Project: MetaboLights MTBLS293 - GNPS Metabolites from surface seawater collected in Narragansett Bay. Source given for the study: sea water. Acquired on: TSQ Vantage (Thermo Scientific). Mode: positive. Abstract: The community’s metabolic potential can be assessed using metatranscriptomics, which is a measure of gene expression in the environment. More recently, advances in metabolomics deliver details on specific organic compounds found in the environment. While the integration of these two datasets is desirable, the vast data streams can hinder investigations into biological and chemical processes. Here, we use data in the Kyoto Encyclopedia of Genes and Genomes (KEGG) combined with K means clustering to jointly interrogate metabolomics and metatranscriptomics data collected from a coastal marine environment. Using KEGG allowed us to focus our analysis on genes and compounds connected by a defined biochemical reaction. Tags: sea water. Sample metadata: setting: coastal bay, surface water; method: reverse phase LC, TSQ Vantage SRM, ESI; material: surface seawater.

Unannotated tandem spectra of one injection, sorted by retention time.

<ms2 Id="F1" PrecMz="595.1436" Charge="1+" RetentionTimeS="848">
<mz>286.9288 288.0941 291.0840 291.7524 309.0458 310.1086 320.3181 329.2285 345.2590 365.1681 418.8875 577.4152 578.3330 584.2490</mz>
<intensity>0.772 0.707 0.171 0.136 1.000 0.550 0.103 0.087 0.115 0.108 0.085 0.213 0.186 0.087</intensity>
</ms2>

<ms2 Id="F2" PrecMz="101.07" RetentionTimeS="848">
<mz>58.8916 59.8360 83.0145</mz>
<intensity>0.374 1.000 0.117</intensity>
</ms2>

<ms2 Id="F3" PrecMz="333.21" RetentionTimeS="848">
<mz>177.0795 179.0581 195.1851 207.1194 219.1022 241.2524 261.2513 269.0940 271.1184 279.1748 287.1393 297.1181 315.2385 316.1661</mz>
<intensity>0.057 0.052 0.041 0.057 0.043 0.048 0.076 0.061 0.043 0.205 0.074 0.644 1.000 0.042</intensity>
</ms2>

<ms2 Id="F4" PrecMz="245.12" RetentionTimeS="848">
<mz>117.0832 135.0363 160.8614 171.0088 185.1901 187.1475 195.1395 199.1336 200.1560 204.1165 209.2653 219.0418 226.9624 235.9660</mz>
<intensity>0.260 0.106 0.226 0.165 0.210 1.000 0.150 0.273 0.538 0.224 0.348 0.178 0.773 0.154</intensity>
</ms2>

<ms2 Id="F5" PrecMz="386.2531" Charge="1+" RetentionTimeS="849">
<mz>143.1402 194.0773 200.0620 280.0054 298.3583 309.1022 316.2779 324.1016 333.2657 334.1825 341.1111 352.1329 368.8080 369.4176</mz>
<intensity>0.176 0.241 0.227 0.264 0.182 0.192 0.487 0.225 0.322 1.000 0.391 0.282 0.419 0.516</intensity>
</ms2>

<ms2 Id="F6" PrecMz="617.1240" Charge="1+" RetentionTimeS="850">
<mz>309.0317 331.0474 332.0716 365.4078 474.6537 559.3258 580.4078 589.1713 598.2119 599.0627</mz>
<intensity>0.138 1.000 0.073 0.033 0.038 0.030 0.093 0.163 0.058 0.074</intensity>
</ms2>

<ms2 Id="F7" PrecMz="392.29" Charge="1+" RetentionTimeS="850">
<mz>148.9110 149.9227 166.9069 167.8807 242.2141 279.0453 279.9929 308.0213 333.2921 356.1632 374.1487 374.9401</mz>
<intensity>1.000 0.410 0.203 0.116 0.056 0.325 0.259 0.048 0.042 0.082 0.457 0.062</intensity>
</ms2>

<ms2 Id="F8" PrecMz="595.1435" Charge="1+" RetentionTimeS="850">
<mz>286.9937 288.0464 289.0205 309.0878 310.0600 311.1275 331.2395 397.4499 435.2230 483.3080 578.2245 579.3699 580.3892 585.0946</mz>
<intensity>1.000 0.275 0.201 0.342 0.458 0.367 0.123 0.156 0.185 0.137 0.127 0.299 0.135 0.521</intensity>
</ms2>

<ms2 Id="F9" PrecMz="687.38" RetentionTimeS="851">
<mz>296.8332 413.2027 413.7664 500.5794 507.3286 520.0866 564.2536 570.8130 575.9948 607.0424 657.5359 667.2166 668.5602 669.3249</mz>
<intensity>0.205 0.365 0.466 0.930 0.337 0.243 1.000 0.767 0.247 0.258 0.220 0.454 0.648 0.621</intensity>
</ms2>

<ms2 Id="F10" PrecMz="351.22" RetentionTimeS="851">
<mz>185.0475 197.0015 261.2898 279.2319 291.1784 293.3163 297.1162 305.2184 306.1724 315.1687 323.2698 332.3872 333.0707 342.0354</mz>
<intensity>0.085 0.073 0.096 0.108 0.078 0.083 0.228 0.132 0.153 0.624 0.095 0.103 1.000 0.438</intensity>
</ms2>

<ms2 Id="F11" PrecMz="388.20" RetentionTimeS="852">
<mz>251.2068 307.0123 312.3230 317.2510 318.9056 321.7424 324.2008 324.9271 330.8919 342.1277 342.9673 360.2661 369.9603 371.2137</mz>
<intensity>0.108 0.181 0.204 0.273 0.323 0.132 0.150 0.273 0.418 0.190 0.193 0.128 1.000 0.672</intensity>
</ms2>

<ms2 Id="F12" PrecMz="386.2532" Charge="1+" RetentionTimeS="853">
<mz>167.1449 173.1784 217.1081 261.2267 263.0484 297.1612 315.1989 323.0781 332.3010 333.2016 350.2592 351.1801 368.1495 377.9085</mz>
<intensity>0.136 0.148 0.537 0.320 0.934 0.671 1.000 0.386 0.166 0.844 0.202 0.233 0.286 0.139</intensity>
</ms2>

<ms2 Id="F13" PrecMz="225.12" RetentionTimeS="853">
<mz>123.1671 125.0003 142.8609 149.0583 165.1564 165.9990 180.0432 180.9746 182.9924 184.0094 193.1469 195.0056 203.9150 207.1465</mz>
<intensity>0.137 1.000 0.570 0.144 0.307 0.172 0.188 0.158 0.287 0.411 0.173 0.185 0.912 0.983</intensity>
</ms2>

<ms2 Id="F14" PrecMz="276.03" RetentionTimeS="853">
<mz>106.9835 181.1315 189.1707 196.0636 215.2030 229.0389 231.2186 235.0181 236.0869 239.2429 257.1979 257.9745 259.1374 264.1141</mz>
<intensity>0.090 0.104 0.091 0.083 0.452 0.266 0.350 1.000 0.130 0.083 0.193 0.714 0.189 0.094</intensity>
</ms2>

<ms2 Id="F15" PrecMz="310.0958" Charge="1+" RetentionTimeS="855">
<mz>151.8779 225.1696 228.2043 263.8726 265.2495 268.9085 274.8876 277.2275 280.3511 282.0920 291.1640 292.0961 293.0460 301.0555</mz>
<intensity>0.110 0.071 0.069 1.000 0.114 0.550 0.161 0.073 0.055 0.065 0.142 0.360 0.070 0.213</intensity>
</ms2>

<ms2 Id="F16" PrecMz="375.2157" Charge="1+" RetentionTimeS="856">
<mz>222.9512 263.1503 293.1474 311.1812 339.1902 357.0860 357.9888</mz>
<intensity>0.192 0.036 0.178 0.092 0.124 1.000 0.032</intensity>
</ms2>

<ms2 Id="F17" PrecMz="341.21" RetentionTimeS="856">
<mz>133.1502 144.9344 161.1133 188.9533 191.0834 197.1544 221.0672 235.0716 267.0284 285.1394 295.2173 305.2420 313.1653 323.1536</mz>
<intensity>0.201 0.172 0.510 0.352 0.200 0.168 0.199 0.177 0.302 0.374 0.416 0.188 0.305 1.000</intensity>
</ms2>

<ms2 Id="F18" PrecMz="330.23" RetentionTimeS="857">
<mz>125.1003 225.0430 232.1861 242.2196 263.0476 269.1789 270.1008 273.0538 274.0675 277.1467 289.0296 294.8123 312.2305 313.2238</mz>
<intensity>0.246 0.324 0.086 0.077 0.080 0.125 1.000 0.104 0.105 0.073 0.120 0.191 0.614 0.304</intensity>
</ms2>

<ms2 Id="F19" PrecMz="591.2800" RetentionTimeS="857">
<mz>233.0724 243.1431 244.0815 389.1245 407.1645 471.1877 488.4006 572.7251 573.2755</mz>
<intensity>0.245 0.039 0.034 0.364 1.000 0.058 0.038 0.056 0.197</intensity>
</ms2>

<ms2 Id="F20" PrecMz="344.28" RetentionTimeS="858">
<mz>259.2144 294.1703 312.1332 326.0928</mz>
<intensity>0.043 1.000 0.352 0.166</intensity>
</ms2>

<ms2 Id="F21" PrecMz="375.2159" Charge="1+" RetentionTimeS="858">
<mz>223.0841 224.0060 238.0660 263.0631 267.0518 293.2972 294.0746 312.2978 316.2820 339.6600 340.1713 357.0153 358.0421</mz>
<intensity>0.137 0.166 0.042 0.059 0.046 0.030 0.161 0.052 0.031 0.036 0.074 0.127 1.000</intensity>
</ms2>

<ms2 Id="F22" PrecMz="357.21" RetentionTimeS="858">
<mz>133.0614 163.0660 205.1178 222.9713 235.0984 293.1559 297.0346 311.2198 314.9088 321.2978 338.3048 339.1646 342.3151 343.2458</mz>
<intensity>0.063 0.460 0.126 1.000 0.099 0.070 0.103 0.127 0.051 0.140 0.052 0.996 0.051 0.071</intensity>
</ms2>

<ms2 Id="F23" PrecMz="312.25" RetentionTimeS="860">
<mz>264.1841 276.1818 294.1954</mz>
<intensity>0.213 0.208 1.000</intensity>
</ms2>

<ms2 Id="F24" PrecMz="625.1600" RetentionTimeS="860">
<mz>207.1548 286.8752 309.2350 316.9549 400.6830 423.3603 484.9804 494.1768 513.2155 519.1216 550.3621 588.0333 607.1896 608.6653</mz>
<intensity>0.316 0.103 0.587 1.000 0.378 0.094 0.126 0.147 0.096 0.102 0.111 0.130 0.544 0.215</intensity>
</ms2>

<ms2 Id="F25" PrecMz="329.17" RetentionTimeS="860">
<mz>159.1539 213.0137 223.2348 227.1748 241.0834 253.0964 269.0743 273.0749 283.0648 293.2549 311.1583</mz>
<intensity>0.163 0.053 0.046 0.041 0.056 0.052 1.000 0.338 0.045 0.044 0.596</intensity>
</ms2>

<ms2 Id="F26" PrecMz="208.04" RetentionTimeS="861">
<mz>106.9202 126.0829 139.1116 148.9504 164.1242 166.1393 167.0001 170.1498 171.0929 184.9101 187.1471 189.9756 190.9859 195.1829</mz>
<intensity>0.059 0.116 0.033 0.200 0.043 0.096 1.000 0.051 0.069 0.305 0.137 0.370 0.116 0.054</intensity>
</ms2>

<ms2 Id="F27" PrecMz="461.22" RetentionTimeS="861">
<mz>335.1941 336.1194</mz>
<intensity>1.000 0.219</intensity>
</ms2>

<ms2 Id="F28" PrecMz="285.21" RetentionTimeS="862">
<mz>108.9884 126.9773 159.1960 198.1101 199.0541 239.1066 240.0668 242.8830 249.1380 256.7671 267.0926 268.9679 276.1938</mz>
<intensity>0.176 0.720 0.051 0.119 0.060 0.114 0.573 0.035 0.038 0.094 1.000 0.035 0.047</intensity>
</ms2>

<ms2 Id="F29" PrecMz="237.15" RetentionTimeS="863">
<mz>108.9874 121.0128 131.0557 135.0455 137.1286 159.0410 161.0991 163.1151 174.9828 176.9434 181.0014 191.0917 195.0178 219.0855</mz>
<intensity>0.078 0.090 0.081 0.098 0.044 1.000 0.054 0.151 0.043 0.344 0.511 0.154 0.056 0.784</intensity>
</ms2>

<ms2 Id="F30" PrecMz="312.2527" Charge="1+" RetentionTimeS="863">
<mz>265.1944 277.2313 295.2604 295.9517</mz>
<intensity>0.260 0.342 1.000 0.034</intensity>
</ms2>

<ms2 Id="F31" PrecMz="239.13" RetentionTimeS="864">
<mz>133.0581 137.0970 153.0795 161.0833 163.0832 178.9598 181.0849 192.9346 197.0692 203.1029 211.2530 217.9980 221.0498 222.2401</mz>
<intensity>0.080 0.126 0.162 0.065 0.071 0.065 0.040 0.072 0.290 0.092 0.084 0.052 1.000 0.062</intensity>
</ms2>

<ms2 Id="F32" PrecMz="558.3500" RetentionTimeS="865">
<mz>215.0252 303.0291 347.1509 435.4217 480.9261 505.0166 523.2124 539.6658 541.1324 549.3724</mz>
<intensity>0.284 0.042 0.068 0.057 0.040 0.039 0.982 0.085 1.000 0.076</intensity>
</ms2>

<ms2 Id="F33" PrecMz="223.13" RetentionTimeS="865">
<mz>68.8943 71.9453 82.9400 125.1215 163.0130 167.0068 177.0029 178.0096 178.9971 180.1504 182.0475 195.1927 202.0480 205.0894</mz>
<intensity>0.142 0.043 0.363 0.403 1.000 0.044 0.708 0.053 0.052 0.034 0.106 0.035 0.165 0.247</intensity>
</ms2>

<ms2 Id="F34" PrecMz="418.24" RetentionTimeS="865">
<mz>167.0060 171.0305 181.0048 293.3104 329.2652 341.2692 347.3967 365.2198 372.0621 377.0598 383.0336 400.3735 401.0757 409.1611</mz>
<intensity>0.168 0.182 0.092 0.140 0.102 0.149 0.092 1.000 0.160 0.139 0.479 0.660 0.189 0.215</intensity>
</ms2>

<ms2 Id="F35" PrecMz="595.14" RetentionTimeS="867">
<mz>188.7781 287.1097 308.8947 311.0647 328.8640 351.4032 383.0689 414.3338 480.8588 496.4071 533.5375 556.7288 576.4099 577.0819</mz>
<intensity>0.055 1.000 0.210 0.131 0.268 0.071 0.115 0.124 0.063 0.130 0.108 0.166 0.281 0.060</intensity>
</ms2>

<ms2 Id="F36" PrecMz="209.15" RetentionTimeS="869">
<mz>108.9384 123.1052 134.9352 152.9255 167.9171 173.1879 191.0844 209.1535</mz>
<intensity>0.401 0.045 0.135 0.135 0.051 0.057 1.000 0.134</intensity>
</ms2>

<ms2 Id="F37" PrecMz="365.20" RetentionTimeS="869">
<mz>173.1089 203.0710 217.0105 221.0230 231.1794 249.1839 294.1529 311.1682 315.0983 319.1233 323.7729 329.1790 346.2197 347.2044</mz>
<intensity>0.069 0.072 0.225 0.087 0.090 0.060 0.096 0.203 0.084 0.058 0.244 0.523 0.101 1.000</intensity>
</ms2>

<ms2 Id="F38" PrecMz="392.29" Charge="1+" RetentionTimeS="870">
<mz>148.9484 149.8874 167.0405 167.9875 261.7707 278.8525 279.9494 374.0960 375.2524</mz>
<intensity>1.000 0.482 0.265 0.117 0.133 0.157 0.292 0.333 0.077</intensity>
</ms2>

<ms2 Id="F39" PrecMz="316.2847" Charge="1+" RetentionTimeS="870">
<mz>245.2332 268.2029 280.2594 298.2621</mz>
<intensity>0.069 0.225 0.944 1.000</intensity>
</ms2>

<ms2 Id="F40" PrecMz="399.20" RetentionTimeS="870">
<mz>204.9663 215.2342 231.1298 271.2500 283.0056 299.3397 327.0410 340.2009 345.0323 346.0306 353.0120 363.0126 381.0269 382.2411</mz>
<intensity>0.061 0.061 0.048 0.048 0.095 0.053 0.144 0.056 0.291 0.058 0.054 0.480 1.000 0.090</intensity>
</ms2>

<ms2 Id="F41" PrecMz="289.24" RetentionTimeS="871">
<mz>148.8103 166.1375 187.0586 191.1012 201.0612 215.0771 221.0568 229.1749 233.2825 242.9895 247.1187 247.8911 259.0712 271.1573</mz>
<intensity>0.053 0.061 0.063 0.074 0.114 0.162 0.123 0.089 0.143 0.245 0.215 0.301 0.098 1.000</intensity>
</ms2>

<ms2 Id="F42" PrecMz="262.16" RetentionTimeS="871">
<mz>220.0769 220.9589 243.9919 245.0587</mz>
<intensity>0.132 0.042 0.174 1.000</intensity>
</ms2>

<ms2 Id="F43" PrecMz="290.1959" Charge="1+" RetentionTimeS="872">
<mz>171.0801 194.9205 198.0989 202.2336 227.0720 244.2016 245.1176 248.0800 248.8495 261.9982 266.8127 272.2480 273.0360 280.8893</mz>
<intensity>0.146 0.119 0.144 0.203 0.192 0.101 0.321 0.180 0.505 0.193 0.170 0.923 1.000 0.146</intensity>
</ms2>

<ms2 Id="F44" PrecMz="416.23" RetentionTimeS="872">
<mz>155.0955 246.7994 251.1454 262.1380 320.3107 339.3083 348.2948 358.8026 363.2847 366.2633 380.2365 381.1501 398.1512 399.0453</mz>
<intensity>0.068 0.075 0.088 0.066 0.096 0.601 0.119 0.074 0.461 0.157 0.210 0.427 0.673 1.000</intensity>
</ms2>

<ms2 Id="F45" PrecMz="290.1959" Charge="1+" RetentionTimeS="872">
<mz>161.0912 189.0402 196.9484 211.1964 217.0093 223.0723 227.1466 233.2537 235.0573 237.1195 246.2291 255.1815 273.1002 274.2774</mz>
<intensity>0.032 0.038 0.103 0.054 0.042 0.039 0.059 0.103 0.084 0.114 0.039 0.275 1.000 0.033</intensity>
</ms2>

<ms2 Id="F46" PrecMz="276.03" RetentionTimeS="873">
<mz>173.0587 212.9150 215.2579 215.9857 220.0655 229.2137 234.2301 234.8828 241.1488 244.2498 255.3134 258.2067 258.9209 267.2201</mz>
<intensity>0.060 0.086 0.409 0.199 0.072 0.063 0.040 1.000 0.144 0.044 0.114 0.121 0.047 0.077</intensity>
</ms2>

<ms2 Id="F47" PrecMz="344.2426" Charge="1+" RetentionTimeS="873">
<mz>212.0237 227.1310 238.2515 274.2466 277.1049 282.0215 291.2586 292.1846 295.1646 299.1628 309.1709 309.9660 312.9606 327.2386</mz>
<intensity>0.102 0.144 0.124 0.340 0.105 0.096 0.148 0.676 0.205 0.189 0.186 0.643 0.220 1.000</intensity>
</ms2>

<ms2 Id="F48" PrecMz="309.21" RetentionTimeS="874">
<mz>115.9305 117.1129 237.1855 245.0918 249.2426 255.2045 259.8327 273.1591 291.1672 292.3056</mz>
<intensity>0.048 0.040 0.105 0.099 0.056 0.059 0.035 0.319 1.000 0.124</intensity>
</ms2>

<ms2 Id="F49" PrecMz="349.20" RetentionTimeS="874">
<mz>166.8268 201.0726 206.8682 219.2222 279.0618 281.1281 285.2184 291.2441 295.2275 307.9848 313.0252 320.0042 331.2528 332.1959</mz>
<intensity>0.048 0.061 0.078 0.081 0.091 0.033 0.124 0.087 0.107 0.033 0.253 0.033 1.000 0.049</intensity>
</ms2>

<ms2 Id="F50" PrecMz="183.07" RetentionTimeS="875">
<mz>122.8877 141.8349 154.8872 164.9894 170.1814 171.1935 174.0880</mz>
<intensity>0.046 0.854 0.160 0.179 0.035 1.000 0.034</intensity>
</ms2>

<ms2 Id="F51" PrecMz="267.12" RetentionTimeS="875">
<mz>119.0451 135.1158 163.0858 201.2119 211.0837 221.1167 224.9446 225.8242 231.1530 235.1747 238.1804 249.1704 250.9369 258.1007</mz>
<intensity>0.074 0.095 0.094 0.063 0.080 0.057 0.099 0.270 0.244 0.102 0.094 1.000 0.070 0.096</intensity>
</ms2>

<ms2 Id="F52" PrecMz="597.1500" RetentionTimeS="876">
<mz>266.8022 275.1622 286.8808 293.1850 429.1643 432.2409 454.4099 496.1436 542.4277 551.2452 560.9044 564.3505 578.8156 579.3575</mz>
<intensity>0.282 0.566 0.559 0.458 0.307 0.347 0.938 0.325 0.262 0.269 1.000 0.429 0.773 0.482</intensity>
</ms2>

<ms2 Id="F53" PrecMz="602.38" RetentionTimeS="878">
<mz>215.2060 257.0056 265.1914 346.9425 397.7025 423.3790 535.1313 538.2913 555.7443 557.8879 566.4852 567.3936 584.2023 585.3129</mz>
<intensity>0.071 0.090 0.063 0.073 0.100 0.062 0.052 0.059 0.116 0.109 0.240 1.000 0.263 0.803</intensity>
</ms2>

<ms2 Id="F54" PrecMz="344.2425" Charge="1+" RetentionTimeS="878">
<mz>193.1282 210.8862 215.0364 255.2927 272.7888 273.2889 281.2964 291.1507 303.1026 308.1023 309.0426 326.2758 326.9462</mz>
<intensity>0.036 0.503 0.052 0.069 0.090 0.458 0.042 1.000 0.041 0.047 0.706 0.052 0.040</intensity>
</ms2>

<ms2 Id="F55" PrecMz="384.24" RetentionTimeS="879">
<mz>155.1544 159.1594 173.0679 177.0822 260.7235 295.2097 313.2318 320.8269 331.2236 348.2918 349.3384 364.2251 366.2545 367.1293</mz>
<intensity>0.271 0.089 0.101 0.309 0.054 0.104 0.270 1.000 0.178 0.147 0.283 0.052 0.230 0.227</intensity>
</ms2>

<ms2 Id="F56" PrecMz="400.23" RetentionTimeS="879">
<mz>132.9118 197.1292 282.0633 293.2089 311.2229 322.9234 329.2210 346.6904 347.2484 364.2832 365.1926 381.8835 382.3981 383.1049</mz>
<intensity>0.184 0.181 0.219 0.565 0.468 0.195 0.522 0.323 0.377 0.365 0.579 1.000 0.312 0.260</intensity>
</ms2>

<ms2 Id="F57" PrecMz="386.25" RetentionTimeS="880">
<mz>159.1700 177.0381 196.9854 217.9906 261.1481 269.1582 279.1744 297.1935 315.1718 322.9876 333.0748 337.3664 350.9681 368.1719</mz>
<intensity>0.160 0.353 0.100 0.111 0.125 0.114 0.412 0.364 1.000 0.355 0.736 0.116 0.674 0.513</intensity>
</ms2>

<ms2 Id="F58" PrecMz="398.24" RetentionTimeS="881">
<mz>134.9955 220.1290 335.1541 352.1330 363.1652 380.2823 381.1896</mz>
<intensity>0.491 1.000 0.213 0.040 0.098 0.075 0.036</intensity>
</ms2>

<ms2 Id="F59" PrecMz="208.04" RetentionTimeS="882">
<mz>126.0654 132.0785 136.0113 148.0818 149.0603 163.0555 165.8980 166.8736 180.1963 184.8925 189.0721 189.9931 191.1163 192.0559</mz>
<intensity>0.047 0.048 0.092 0.037 0.428 0.063 0.110 1.000 0.193 0.335 0.059 0.248 0.200 0.110</intensity>
</ms2>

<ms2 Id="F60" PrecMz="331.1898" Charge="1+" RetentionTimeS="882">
<mz>104.8965 123.0248 133.0362 150.9686 193.1822 199.1778 201.1555 229.1482 247.1765 253.0771 271.1840 277.0124 295.2645 313.1874</mz>
<intensity>0.054 0.062 0.082 1.000 0.070 0.053 0.068 0.054 0.055 0.053 0.123 0.126 0.304 0.863</intensity>
</ms2>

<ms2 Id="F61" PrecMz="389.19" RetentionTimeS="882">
<mz>149.0691 165.1188 167.0054 194.1023 194.9612 251.0681 320.1758 321.1709 325.0076 343.1223 348.1836 353.2492 357.2009 371.0583</mz>
<intensity>0.043 0.076 0.031 0.075 0.529 0.069 0.032 0.139 0.064 0.064 0.069 0.307 0.047 1.000</intensity>
</ms2>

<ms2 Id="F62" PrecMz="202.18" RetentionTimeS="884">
<mz>68.9064 105.0087 129.8817 132.1253 142.0308 156.0988 156.9667 159.1281 160.9570 170.1076 181.0087 184.0593 185.1773 189.9062</mz>
<intensity>0.070 0.132 0.305 0.063 1.000 0.231 0.113 0.244 0.767 0.140 0.116 0.560 0.365 0.073</intensity>
</ms2>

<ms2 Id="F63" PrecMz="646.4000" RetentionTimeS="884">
<mz>215.0613 259.1307 303.2220 316.0299 435.1379 479.3999 480.0553 504.2879 522.9532 567.3602 611.2950 628.0735 628.8450 629.3831</mz>
<intensity>0.225 0.171 0.070 0.077 0.160 0.368 0.203 0.120 0.116 0.079 1.000 0.251 0.309 0.447</intensity>
</ms2>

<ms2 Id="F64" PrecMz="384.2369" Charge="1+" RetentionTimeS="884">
<mz>136.0964 136.8846 155.0497 156.0750 177.1550 178.1144 240.1686 307.1830 314.1304 321.9618 338.9535 343.4081 349.0053 367.1582</mz>
<intensity>0.239 0.221 0.435 0.187 0.271 0.190 0.267 0.239 0.357 0.700 0.212 0.364 0.784 1.000</intensity>
</ms2>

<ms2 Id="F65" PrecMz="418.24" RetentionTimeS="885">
<mz>161.0864 213.2588 291.0427 329.1046 337.9894 342.7696 347.2552 355.1515 365.1522 372.1171 376.9387 383.3293 400.2126 400.9211</mz>
<intensity>0.319 0.323 0.278 0.341 0.297 0.323 1.000 0.434 0.353 0.557 0.306 0.385 0.626 0.432</intensity>
</ms2>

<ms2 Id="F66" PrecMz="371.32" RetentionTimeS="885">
<mz>110.9435 128.9537 147.0189 179.0465 240.8481 258.9567 285.1957 307.1956 310.8976 317.1028 325.0324 330.0472 335.0167 353.1736</mz>
<intensity>0.118 0.460 0.792 0.101 0.525 1.000 0.105 0.088 0.119 0.074 0.087 0.147 0.074 0.448</intensity>
</ms2>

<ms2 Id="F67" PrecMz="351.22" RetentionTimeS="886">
<mz>185.2062 216.9856 219.1747 250.8336 269.3211 279.2190 280.9633 286.9068 297.1659 305.0090 315.2066 323.3086 333.1298 333.9868</mz>
<intensity>0.052 0.051 0.055 0.091 0.092 0.147 0.057 0.073 0.407 0.081 0.615 0.045 1.000 0.142</intensity>
</ms2>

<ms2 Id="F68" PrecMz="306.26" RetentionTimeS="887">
<mz>144.9682 150.9917 152.1648 208.2668 217.0118 278.2353 288.0634 288.9688</mz>
<intensity>0.082 0.121 0.083 0.152 0.079 0.070 0.168 1.000</intensity>
</ms2>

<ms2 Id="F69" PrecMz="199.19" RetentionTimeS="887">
<mz>83.0268 83.9255 96.9549 97.8729 99.9740 111.0440 121.1258 125.1685 143.0312 156.9923 157.9830 171.1053 180.9976 187.2271</mz>
<intensity>0.052 0.040 0.049 0.045 0.044 0.065 0.043 0.062 0.040 0.108 1.000 0.089 0.334 0.043</intensity>
</ms2>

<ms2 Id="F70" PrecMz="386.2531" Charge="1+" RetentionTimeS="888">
<mz>137.1131 200.0152 279.7807 280.3381 298.0243 305.3288 314.8327 316.1631 334.0962 341.2582 351.2468 352.1788 369.1457 370.4076</mz>
<intensity>0.114 0.086 0.096 0.381 0.569 0.078 0.112 1.000 0.669 0.086 0.280 0.098 0.864 0.091</intensity>
</ms2>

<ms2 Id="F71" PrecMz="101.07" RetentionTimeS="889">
<mz>58.8901 59.9582 83.0862</mz>
<intensity>0.555 1.000 0.131</intensity>
</ms2>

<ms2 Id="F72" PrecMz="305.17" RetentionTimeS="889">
<mz>123.0084 150.9549 189.0314 207.0956 249.0233 269.2513 277.2034 287.0936</mz>
<intensity>0.079 0.871 0.194 1.000 0.176 0.092 0.182 0.397</intensity>
</ms2>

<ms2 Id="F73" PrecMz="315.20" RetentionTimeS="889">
<mz>171.0329 172.9688 185.1422 187.0704 197.0760 199.1357 201.2486 227.1154 240.9551 255.1659 269.2076 279.1483 287.2059 297.0868</mz>
<intensity>0.067 0.063 0.114 0.104 0.039 0.043 0.066 0.072 0.122 0.065 0.100 0.257 0.107 1.000</intensity>
</ms2>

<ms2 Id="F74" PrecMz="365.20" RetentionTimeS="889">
<mz>185.1073 203.1611 209.1497 217.2152 230.9580 249.1475 301.2780 305.1924 311.3083 323.8278 329.0701 333.1906 347.1310 348.2260</mz>
<intensity>0.059 0.064 0.065 0.165 0.086 0.219 0.087 0.070 0.187 0.129 0.378 0.073 1.000 0.102</intensity>
</ms2>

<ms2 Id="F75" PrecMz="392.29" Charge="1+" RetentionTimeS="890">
<mz>148.9673 149.8947 166.9458 167.9181 260.8763 278.1508 279.1273 280.0349 324.2315 339.0994 360.3003 374.1353 375.1492</mz>
<intensity>1.000 0.475 0.161 0.160 0.131 0.031 0.234 0.254 0.421 0.033 0.042 0.382 0.063</intensity>
</ms2>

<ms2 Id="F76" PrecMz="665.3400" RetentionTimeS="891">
<mz>283.1329 330.7551 353.4242 393.2077 433.3810 478.9276 551.1277 561.2267 584.8880 597.2546 604.8406 607.0092 609.5970 647.2001</mz>
<intensity>0.409 0.565 0.283 0.619 0.626 0.468 0.424 0.546 0.604 1.000 0.515 0.273 0.312 0.471</intensity>
</ms2>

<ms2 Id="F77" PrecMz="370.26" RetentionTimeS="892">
<mz>185.1707 191.0261 208.0201 271.0551 293.0576 299.1446 317.0613 324.7964 328.0747 334.2868 340.9168 351.2434 352.2020 353.1992</mz>
<intensity>0.058 0.064 0.051 0.056 0.067 1.000 0.580 0.081 0.120 0.099 0.074 0.233 0.286 0.098</intensity>
</ms2>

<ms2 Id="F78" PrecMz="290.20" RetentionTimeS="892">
<mz>100.0928 122.0726 145.0441 162.9841 189.0236 216.0524 217.1637 245.0569 248.9961 254.9718 258.8620 272.2656 272.9567 281.0936</mz>
<intensity>0.153 0.076 0.432 0.098 0.068 0.157 0.084 1.000 0.520 0.374 0.072 0.704 0.069 0.302</intensity>
</ms2>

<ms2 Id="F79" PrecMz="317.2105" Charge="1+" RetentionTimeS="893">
<mz>118.9953 187.0025 189.0526 203.1109 205.1118 211.0782 215.1154 219.0743 239.1327 253.0908 263.2438 271.2101 281.1163 299.1547</mz>
<intensity>0.044 0.042 0.076 0.047 0.106 0.055 0.067 0.054 0.045 0.042 0.080 0.050 0.211 1.000</intensity>
</ms2>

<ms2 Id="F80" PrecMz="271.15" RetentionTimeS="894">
<mz>184.9479 225.8676 235.0321 252.9404 262.0919</mz>
<intensity>0.031 0.124 0.204 1.000 0.058</intensity>
</ms2>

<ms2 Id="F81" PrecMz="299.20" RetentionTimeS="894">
<mz>171.1579 173.1165 183.0664 185.0712 197.1729 199.0784 215.0752 221.0899 237.2346 239.0042 243.1357 253.2279 263.1283 281.1394</mz>
<intensity>0.131 0.106 0.145 0.159 0.118 0.182 0.122 0.201 0.098 0.283 0.089 0.217 0.583 1.000</intensity>
</ms2>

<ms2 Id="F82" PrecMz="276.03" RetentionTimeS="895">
<mz>193.0087 198.1718 204.1837 216.1870 230.7582 234.1687 234.8304 244.2157 246.8447 247.9878 257.2051 259.1003 261.0722 264.2842</mz>
<intensity>0.068 0.054 0.094 0.243 0.058 0.083 1.000 0.106 0.052 0.087 0.075 0.085 0.128 0.076</intensity>
</ms2>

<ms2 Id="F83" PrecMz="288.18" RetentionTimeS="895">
<mz>160.0997 187.9410 221.1010 223.2647 241.9818 243.9812 246.9030 252.3152 252.9937 260.2519 265.1425 270.1168 270.9474 273.2254</mz>
<intensity>0.134 0.187 0.082 0.179 0.188 0.087 0.245 0.169 0.083 0.268 0.417 0.350 1.000 0.127</intensity>
</ms2>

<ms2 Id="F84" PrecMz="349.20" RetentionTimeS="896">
<mz>110.9662 201.1075 215.1793 233.0733 249.2162 277.0216 285.1654 289.1096 292.0954 295.1522 307.9397 313.2834 330.4092 331.2401</mz>
<intensity>0.039 0.053 0.075 0.035 0.075 0.037 0.045 0.066 0.053 0.144 0.097 0.400 0.065 1.000</intensity>
</ms2>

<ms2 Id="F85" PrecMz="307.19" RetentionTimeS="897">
<mz>109.0057 126.9912 137.0984 151.0661 179.0942 195.0767 207.2257 213.0965 233.0091 253.0642 271.1557 289.0625 290.1230</mz>
<intensity>0.197 0.053 0.032 0.067 0.053 0.041 0.031 0.031 0.034 0.047 0.132 1.000 0.128</intensity>
</ms2>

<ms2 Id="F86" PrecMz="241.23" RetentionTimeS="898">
<mz>72.9297 97.0947 121.1383 157.1053 185.1719 191.1444 196.2354 198.9932 199.9428 205.2448 220.1556 223.1198 224.1788 232.1026</mz>
<intensity>0.051 0.052 0.053 0.069 0.060 0.053 0.043 0.069 0.090 0.057 0.137 0.567 1.000 0.065</intensity>
</ms2>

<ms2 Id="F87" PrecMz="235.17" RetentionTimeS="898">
<mz>100.9792 119.0429 129.0006 175.0155 179.1984 189.0784 191.2057 192.9617 193.9281 199.2267 203.1831 217.1363 218.0530 226.0490</mz>
<intensity>0.042 0.039 0.064 0.038 1.000 0.075 0.084 0.075 0.527 0.082 0.041 0.491 0.081 0.063</intensity>
</ms2>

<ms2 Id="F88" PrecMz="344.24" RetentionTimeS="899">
<mz>112.9807 130.9288 161.1086 171.0267 233.2962 255.3013 266.9706 273.2183 291.1127 302.1373 309.1164 325.2373 326.2462 327.1678</mz>
<intensity>0.063 0.332 0.188 0.213 0.046 0.308 0.065 0.553 1.000 0.058 0.376 0.086 0.366 0.113</intensity>
</ms2>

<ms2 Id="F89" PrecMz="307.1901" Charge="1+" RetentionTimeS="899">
<mz>108.9682 109.9649 119.0967 136.9256 138.1385 180.0426 195.0724 254.2892 263.1447 271.2680 272.1075 289.1763 290.0516 290.9761</mz>
<intensity>0.302 0.146 0.044 0.094 0.044 0.062 0.047 0.066 0.042 0.039 0.228 0.312 1.000 0.052</intensity>
</ms2>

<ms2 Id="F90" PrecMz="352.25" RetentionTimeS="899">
<mz>108.9675 126.9812 137.0549 155.0544 195.1596 271.1028 289.1418 307.0732 311.1275 324.2060 334.0892 335.2709 343.1758</mz>
<intensity>0.256 0.051 0.085 0.046 0.060 0.121 0.713 1.000 0.043 0.038 0.079 0.117 0.045</intensity>
</ms2>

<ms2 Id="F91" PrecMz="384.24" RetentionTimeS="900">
<mz>259.1361 261.2107 276.0626 303.0719 320.3906 321.1397 339.0064 342.8930 349.2162 365.3075 366.1107 366.8747 367.3819 375.2031</mz>
<intensity>0.128 0.136 0.070 0.092 0.355 1.000 0.101 0.083 0.604 0.079 0.491 0.329 0.297 0.171</intensity>
</ms2>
